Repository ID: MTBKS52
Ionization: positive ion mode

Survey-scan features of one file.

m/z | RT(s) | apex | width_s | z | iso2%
241.894 | 1120 | 1.4e1 | 3 | - | -
453.776 | 1120 | 8.1e0 | 3 | - | -
391.279 | 1120 | 2.0e0 | 4 | - | -
116.950 | 1121 | 5.1e0 | 2 | - | -
159.969 | 1122 | 2.0e1 | 4 | - | -
171.994 | 1122 | 3.0e0 | 4 | - | -
158.008 | 1123 | 5.1e0 | 6 | - | -
105.965 | 1123 | 3.0e0 | 3 | - | -
262.863 | 1123 | 1.0e1 | 5 | - | -
131.972 | 1123 | 5.1e0 | 6 | - | -
112.959 | 1124 | 9.1e0 | 10 | - | -
149.020 | 1124 | 3.0e0 | 3 | - | -
128.951 | 1125 | 3.6e1 | 3 | - | -
184.982 | 1125 | 5.2e0 | 3 | - | -
116.946 | 1125 | 5.1e0 | 4 | - | -
131.928 | 1125 | 3.0e0 | 6 | - | -
114.971 | 1126 | 1.4e1 | 5 | - | -
408.791 | 1126 | 1.4e1 | 4 | - | -
111.973 | 1128 | 9.1e0 | 13 | - | -
236.952 | 1128 | 5.9e0 | 8 | - | -
117.941 | 1128 | 3.4e1 | 3 | - | -
139.024 | 1128 | 5.1e0 | 5 | - | -
512.835 | 1129 | 5.1e0 | 6 | - | -
143.964 | 1129 | 3.1e1 | 7 | - | -
115.977 | 1129 | 6.1e0 | 3 | - | -
100.935 | 1130 | 1.1e1 | 10 | - | -
142.969 | 1131 | 3.1e1 | 6 | - | -
135.946 | 1131 | 2.9e1 | 5 | - | -
146.941 | 1131 | 2.1e1 | 9 | - | -
184.994 | 1131 | 9.1e0 | 5 | - | -
195.917 | 1132 | 7.1e0 | 7 | - | -
143.962 | 1133 | 3.4e1 | 11 | - | -
258.896 | 1133 | 2.6e1 | 7 | - | -
115.961 | 1133 | 6.1e0 | 6 | - | -
304.886 | 1133 | 5.1e0 | 5 | - | -
217.859 | 1133 | 4.1e0 | 7 | - | -
136.953 | 1133 | 3.0e0 | 8 | - | -
125.962 | 1133 | 3.0e0 | 4 | - | -
116.954 | 1134 | 4.1e0 | 2 | - | -
144.961 | 1134 | 7.1e0 | 5 | - | -
156.981 | 1134 | 4.1e0 | 3 | - | -
105.942 | 1134 | 2.0e0 | 4 | - | -
163.942 | 1135 | 1.5e1 | 6 | - | -
114.972 | 1136 | 1.4e1 | 4 | - | -
126.970 | 1136 | 6.1e0 | 6 | - | -
145.935 | 1137 | 3.7e1 | 6 | - | -
117.938 | 1137 | 2.8e1 | 24 | - | -
151.958 | 1137 | 8.3e0 | 6 | - | -
156.977 | 1137 | 7.1e0 | 4 | - | -
149.025 | 1137 | 2.0e0 | 3 | - | -
101.942 | 1137 | 2.0e0 | 5 | - | -
263.873 | 1138 | 1.2e1 | 5 | - | -
158.004 | 1139 | 1.2e1 | 5 | - | -
116.950 | 1139 | 6.3e0 | 5 | - | -
236.938 | 1140 | 4.1e0 | 5 | - | -
146.942 | 1140 | 1.8e1 | 7 | - | -
100.934 | 1141 | 1.2e1 | 11 | - | -
112.956 | 1141 | 7.1e0 | 4 | - | -
471.800 | 1141 | 4.1e0 | 8 | - | -
156.971 | 1142 | 5.1e0 | 5 | - | -
145.937 | 1142 | 3.7e1 | 4 | - | -
141.850 | 1143 | 2.0e0 | 3 | - | -
163.945 | 1144 | 1.5e1 | 7 | - | -
217.872 | 1144 | 4.1e0 | 5 | - | -
246.867 | 1145 | 1.0e1 | 3 | - | -
135.947 | 1146 | 2.9e1 | 7 | - | -
111.034 | 1146 | 6.1e0 | 7 | - | -
363.800 | 1146 | 5.1e0 | 4 | - | -
139.968 | 1146 | 1.8e1 | 4 | - | -
106.998 | 1147 | 6.1e0 | 4 | - | -
512.855 | 1147 | 4.1e0 | 5 | - | -
142.965 | 1147 | 1.6e1 | 4 | - | -
241.887 | 1147 | 9.9e0 | 9 | - | -
141.002 | 1147 | 5.1e0 | 4 | - | -
143.961 | 1148 | 2.5e1 | 7 | - | -
236.938 | 1148 | 3.1e0 | 8 | - | -
115.967 | 1148 | 8.5e0 | 2 | - | -
126.968 | 1148 | 7.1e0 | 6 | - | -
186.964 | 1149 | 3.1e1 | 5 | - | -
154.972 | 1149 | 1.3e1 | 4 | - | -
265.894 | 1150 | 2.0e0 | 6 | - | -
149.029 | 1150 | 4.1e0 | 6 | - | -
160.989 | 1150 | 2.0e0 | 4 | - | -
101.966 | 1151 | 5.1e0 | 3 | - | -
102.127 | 1151 | 2.0e0 | 4 | - | -
161.055 | 1151 | 2.0e0 | 6 | - | -
117.937 | 1152 | 3.2e1 | 11 | - | -
130.010 | 1152 | 4.1e0 | 3 | - | -
100.956 | 1152 | 2.0e0 | 6 | - | -
107.953 | 1152 | 1.7e1 | 4 | - | -
100.931 | 1153 | 8.6e0 | 12 | - | -
135.946 | 1154 | 2.5e1 | 10 | - | -
130.967 | 1155 | 2.0e1 | 4 | - | -
102.016 | 1155 | 3.0e0 | 5 | - | -
111.031 | 1155 | 6.1e0 | 2 | - | -
128.956 | 1156 | 2.9e1 | 3 | - | -
116.963 | 1156 | 3.0e0 | 3 | - | -
145.931 | 1157 | 3.1e1 | 7 | - | -
149.953 | 1157 | 7.1e0 | 4 | - | -
101.962 | 1157 | 3.0e0 | 3 | - | -
119.953 | 1157 | 3.0e0 | 5 | - | -
142.965 | 1157 | 2.1e1 | 11 | - | -
235.879 | 1157 | 1.0e1 | 2 | - | -
451.800 | 1158 | 3.0e0 | 5 | - | -
106.995 | 1158 | 3.0e0 | 4 | - | -
145.936 | 1159 | 3.9e1 | 17 | - | -
408.792 | 1159 | 1.0e1 | 9 | - | -
116.952 | 1160 | 5.1e0 | 4 | - | -
111.972 | 1161 | 6.1e0 | 7 | - | -
146.945 | 1161 | 1.4e1 | 3 | - | -
126.970 | 1161 | 5.5e0 | 5 | - | -
186.966 | 1162 | 2.3e1 | 4 | - | -
163.946 | 1162 | 1.3e1 | 5 | - | -
114.971 | 1162 | 7.9e0 | 4 | - | -
137.959 | 1162 | 3.0e0 | 5 | - | -
145.930 | 1163 | 2.5e1 | 4 | - | -
154.980 | 1163 | 4.1e0 | 3 | - | -
156.969 | 1164 | 3.0e0 | 4 | - | -
139.030 | 1164 | 3.0e0 | 5 | - | -
135.949 | 1165 | 3.0e1 | 4 | - | -
142.974 | 1165 | 1.4e1 | 3 | - | -
158.012 | 1166 | 6.1e0 | 3 | - | -
263.870 | 1167 | 1.0e1 | 7 | - | -
